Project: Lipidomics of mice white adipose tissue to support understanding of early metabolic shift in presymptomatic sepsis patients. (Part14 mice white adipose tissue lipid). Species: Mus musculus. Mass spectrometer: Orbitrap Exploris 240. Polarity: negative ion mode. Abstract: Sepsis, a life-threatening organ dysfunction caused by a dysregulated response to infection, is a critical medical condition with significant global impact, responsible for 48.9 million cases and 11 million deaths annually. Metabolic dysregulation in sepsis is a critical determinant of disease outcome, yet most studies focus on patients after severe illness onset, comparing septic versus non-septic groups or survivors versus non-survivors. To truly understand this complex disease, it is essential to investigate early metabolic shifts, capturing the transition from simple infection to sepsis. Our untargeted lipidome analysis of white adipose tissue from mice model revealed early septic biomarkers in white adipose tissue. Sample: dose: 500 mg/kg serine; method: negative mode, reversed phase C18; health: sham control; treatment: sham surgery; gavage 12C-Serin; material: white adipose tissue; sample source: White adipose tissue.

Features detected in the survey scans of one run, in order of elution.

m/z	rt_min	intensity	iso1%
579.064	0.96	3.2e5	32
325.184	0.97	1.0e6	-
224.027	0.97	5.9e5	12
293.179	0.97	4.5e5	-
210.950	0.97	4.0e5	-
537.931	0.98	6.0e5	39
225.025	0.98	4.3e5	-
547.960	0.98	3.5e5	51
587.960	0.98	2.8e5	-
566.012	0.98	2.7e5	-
551.983	1.00	2.1e6	46
562.012	1.00	1.6e6	52
533.059	1.00	1.6e6	41
519.006	1.00	5.5e5	36
233.155	1.00	3.9e5	-
497.910	1.01	1.7e6	37
517.967	1.01	1.6e6	32
501.905	1.01	3.4e5	-
511.933	1.01	3.2e5	-
682.074	1.02	2.5e6	-
359.084	1.02	2.3e6	22
740.042	1.02	1.6e6	71
716.052	1.02	1.3e6	65
651.122	1.02	7.2e5	61
401.052	1.02	4.7e5	-
684.073	1.02	3.7e5	-
349.055	1.02	3.6e5	-
816.041	1.04	8.5e5	65
565.012	1.04	6.4e5	-
475.053	1.04	6.3e5	-
573.908	1.04	2.9e5	-
756.072	1.05	2.6e6	63
533.997	1.05	1.9e6	41
792.049	1.05	6.8e5	-
892.040	1.05	6.2e5	-
894.040	1.05	6.0e5	-
551.915	1.05	4.4e5	-
579.064	1.05	3.6e5	-
449.043	1.06	2.5e6	45
599.060	1.06	2.4e6	43
671.099	1.06	1.8e6	61
517.935	1.06	1.1e6	27
431.031	1.06	8.0e5	-
375.024	1.06	7.7e5	26
452.071	1.06	7.6e5	-
907.092	1.06	7.3e5	75
906.090	1.06	7.3e5	-
203.074	1.06	6.7e5	-
849.123	1.06	6.5e5	-
495.049	1.06	6.0e5	-
201.071	1.06	5.3e5	-
477.050	1.06	5.0e5	-
447.064	1.06	4.3e5	-
471.999	1.06	3.6e5	-
754.094	1.06	3.3e5	-
519.098	1.06	3.0e5	-
203.087	1.07	1.8e6	-
801.139	1.07	1.7e6	61
345.032	1.07	1.4e6	-
393.070	1.07	1.3e6	-
521.082	1.07	1.3e6	-
317.037	1.07	1.2e6	-
445.085	1.07	4.3e5	-
573.033	1.07	4.2e5	-
432.032	1.07	4.0e5	-
536.947	1.07	3.9e5	-
527.964	1.07	3.8e5	-
755.093	1.07	2.7e5	-
470.020	1.08	7.6e5	-
784.994	1.08	5.7e5	-
487.022	1.08	4.1e5	-
564.331	1.08	3.9e5	-
549.917	1.08	3.6e5	-
357.013	1.08	3.4e5	-
423.074	1.08	2.8e5	-
845.165	1.09	1.5e6	84
826.117	1.09	8.0e5	53
864.090	1.11	1.5e6	75
489.014	1.11	1.4e6	-
571.973	1.11	9.9e5	55
530.024	1.11	8.0e5	-
582.002	1.11	7.6e5	55
553.048	1.11	5.3e5	40
547.073	1.11	5.3e5	-
221.155	1.11	3.4e5	-
477.068	1.11	3.1e5	24
491.012	1.11	3.0e5	-
549.010	1.11	2.8e5	-
546.073	1.11	2.8e5	-
419.050	1.12	2.9e6	31
814.061	1.12	1.1e6	72
860.066	1.12	1.0e6	74
852.036	1.12	6.8e5	-
850.038	1.12	6.6e5	-
339.200	1.12	5.9e5	-
851.038	1.12	5.8e5	-
544.997	1.12	5.7e5	42
600.007	1.12	4.4e5	36
475.072	1.12	4.3e5	-
519.078	1.12	3.1e5	-
535.019	1.13	2.0e6	30
515.957	1.13	1.6e6	38
519.995	1.13	9.5e5	44
534.969	1.13	4.3e5	43
545.912	1.13	3.7e5	-
571.054	1.13	3.6e5	-
543.915	1.13	3.3e5	47
905.112	1.13	3.2e5	-
547.939	1.13	2.9e5	-
589.982	1.13	2.8e5	40
551.983	1.14	2.1e6	38
562.012	1.14	1.5e6	38
904.111	1.14	3.3e5	-
533.059	1.15	1.7e6	46
528.273	1.15	4.7e5	-
609.038	1.17	2.4e6	44
617.934	1.17	7.7e5	47
627.963	1.17	4.9e5	40
924.057	1.17	2.8e5	78
599.060	1.18	3.5e5	61
551.051	1.19	6.7e5	36
591.986	1.20	6.1e5	51
582.958	1.20	4.3e5	-
583.955	1.21	6.1e5	47
297.047	1.22	1.9e6	-
298.047	1.22	3.5e5	-
626.002	1.24	1.6e6	50
607.077	1.24	1.2e6	47
636.031	1.24	1.1e6	59
489.050	1.27	2.8e6	37
507.975	1.27	2.3e6	40
518.004	1.27	1.1e6	39
497.946	1.27	1.0e6	40
283.031	1.27	6.3e5	-
256.955	1.27	5.3e5	-
501.941	1.27	2.7e5	27
563.033	1.28	1.4e6	41
571.929	1.28	7.7e5	44
205.840	1.28	3.5e5	-
207.837	1.29	4.0e5	-
206.973	1.30	2.3e6	5
219.845	1.30	5.3e5	-
221.842	1.30	3.3e5	-
547.093	1.30	2.7e5	33
341.049	1.30	2.7e5	-
210.950	1.31	6.4e5	-
473.282	1.31	2.7e5	28
579.063	1.35	2.9e6	-
597.988	1.35	1.6e6	37
549.987	1.35	5.8e5	29
489.092	1.35	4.1e5	29
600.985	1.35	3.6e5	47
978.121	1.35	3.4e5	-
574.990	1.35	3.0e5	-
904.111	1.36	2.1e6	79
591.955	1.36	1.3e6	33
526.091	1.36	8.4e5	40
551.069	1.36	6.7e5	49
952.156	1.36	3.2e5	-
610.966	1.36	3.2e5	-
653.082	1.36	2.7e5	-
941.089	1.37	2.7e5	57
828.112	1.38	8.4e5	83
964.077	1.38	8.0e5	84
515.956	1.38	7.4e5	37
534.968	1.38	2.8e5	-
575.923	1.39	9.6e5	-
423.074	1.39	2.9e5	-
962.098	1.40	2.0e6	90
298.047	1.40	1.8e6	-
483.040	1.40	3.6e5	-
580.087	1.41	2.4e6	-
299.043	1.41	1.2e6	14
226.007	1.41	1.2e6	-
227.005	1.41	7.4e5	-
645.072	1.41	4.9e5	55
201.071	1.41	3.5e5	-
431.033	1.41	3.3e5	-
993.202	1.42	3.0e6	92
1013.127	1.42	2.9e6	-
656.021	1.42	1.0e6	43
621.092	1.42	6.9e5	58
974.154	1.42	6.9e5	97
203.074	1.42	6.6e5	-
499.091	1.42	6.3e5	-
498.093	1.42	5.2e5	-
593.097	1.42	3.8e5	-
572.384	1.42	3.7e5	-
1020.156	1.42	3.6e5	78
1442.269	1.42	3.5e5	-
620.092	1.42	3.4e5	-
534.118	1.42	2.9e5	-
608.040	1.43	2.7e6	36
445.084	1.43	2.3e6	37
507.121	1.43	1.9e6	49
419.050	1.43	1.5e6	32
203.087	1.43	1.5e6	-
491.090	1.43	1.3e6	-
983.109	1.43	1.2e6	-
487.112	1.43	1.2e6	48
